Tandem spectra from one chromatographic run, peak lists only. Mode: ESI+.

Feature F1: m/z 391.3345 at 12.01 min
(75.0261, 85)
(117.0725, 15)
(149.0231, 100)
(286.2201, 37)
(304.2296, 27)

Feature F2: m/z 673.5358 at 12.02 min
(75.0260, 100)
(76.0255, 1)
(76.0294, 1)
(89.0415, 1)
(93.0365, 6)
(117.0729, 33)
(286.2193, 23)
(287.2214, 1)
(304.2299, 11)
(328.2651, 9)
(360.2398, 1)

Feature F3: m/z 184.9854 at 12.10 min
(57.0702, 1)
(67.0782, 1)
(69.0447, 27)
(75.0260, 29)
(93.0365, 2)
(99.9688, 2)
(103.9555, 5)
(117.9797, 1)
(143.0634, 63)
(167.0996, 100)
(168.1020, 1)
(169.0788, 9)

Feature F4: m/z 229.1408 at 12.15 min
(53.0278, 3)
(187.2244, 17)
(229.1402, 100)

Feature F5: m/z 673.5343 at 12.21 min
(75.0259, 100)
(89.0415, 2)
(93.0363, 6)
(117.0728, 31)
(286.2188, 18)
(287.2211, 1)
(304.2289, 8)
(328.2660, 9)
(643.3143, 1)

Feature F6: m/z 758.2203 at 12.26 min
(73.0467, 55)
(91.0572, 5)
(149.0447, 77)
(167.0553, 7)
(209.0113, 5)
(221.0841, 48)
(225.0428, 22)
(227.0226, 5)
(239.0950, 12)
(268.9776, 6)
(281.0507, 100)
(282.0510, 14)
(285.0091, 11)
(299.0610, 47)
(300.0609, 6)
(324.9865, 5)
(326.9649, 7)
(341.0165, 35)
(342.0180, 5)
(344.9742, 12)
(355.0689, 12)
(359.0270, 20)

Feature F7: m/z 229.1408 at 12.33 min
(91.4939, 5)
(114.3830, 6)
(119.5823, 6)
(125.9435, 6)
(127.8197, 6)
(167.3619, 6)
(184.4239, 6)
(229.1406, 100)

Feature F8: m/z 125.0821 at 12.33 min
(124.0869, 100)
(125.0713, 18)
(125.0824, 44)
(125.1072, 9)

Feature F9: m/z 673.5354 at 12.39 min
(75.0260, 100)
(76.0254, 2)
(89.0413, 2)
(93.0362, 7)
(112.1260, 1)
(116.0523, 1)
(117.0729, 30)
(125.9739, 1)
(286.2188, 19)
(304.2288, 8)
(328.2652, 8)

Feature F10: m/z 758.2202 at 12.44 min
(73.0467, 53)
(91.0573, 6)
(149.0447, 74)
(167.0552, 8)
(209.0115, 7)
(221.0840, 52)
(225.0423, 22)
(227.0224, 5)
(239.0937, 13)
(268.9763, 6)
(281.0506, 100)
(282.0505, 12)
(285.0095, 12)
(299.0609, 48)
(300.0636, 5)
(324.9866, 5)
(326.9662, 5)
(341.0167, 36)
(342.0174, 6)
(344.9759, 18)
(355.0686, 10)
(359.0269, 20)

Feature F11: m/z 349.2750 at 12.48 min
(75.0260, 63)
(76.0256, 7)
(77.0224, 30)
(80.9539, 5)
(93.0364, 6)
(110.9857, 7)
(230.2112, 100)
(231.2145, 21)
(270.1938, 7)
(288.2195, 14)

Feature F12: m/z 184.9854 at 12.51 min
(69.0448, 24)
(75.0260, 36)
(82.9377, 2)
(93.0366, 2)
(99.9688, 5)
(103.9552, 3)
(129.9089, 2)
(143.0633, 72)
(167.0996, 100)
(168.1013, 3)
(169.0792, 5)

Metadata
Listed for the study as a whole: Aspergillaceae sp., Meruliaceae sp.
Acquired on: Q Exactive Plus
Preparation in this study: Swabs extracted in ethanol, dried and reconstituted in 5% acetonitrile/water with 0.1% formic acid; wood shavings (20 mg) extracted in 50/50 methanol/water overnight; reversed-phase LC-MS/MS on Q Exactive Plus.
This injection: extract: ethanol swab extract; material: surface swab of wetted wood coupon (microbial growth); method: reverse phase LC-MS/MS, Q Exactive Plus
Study: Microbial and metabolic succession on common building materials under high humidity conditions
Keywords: metabolomics, built environment, wood
MassIVE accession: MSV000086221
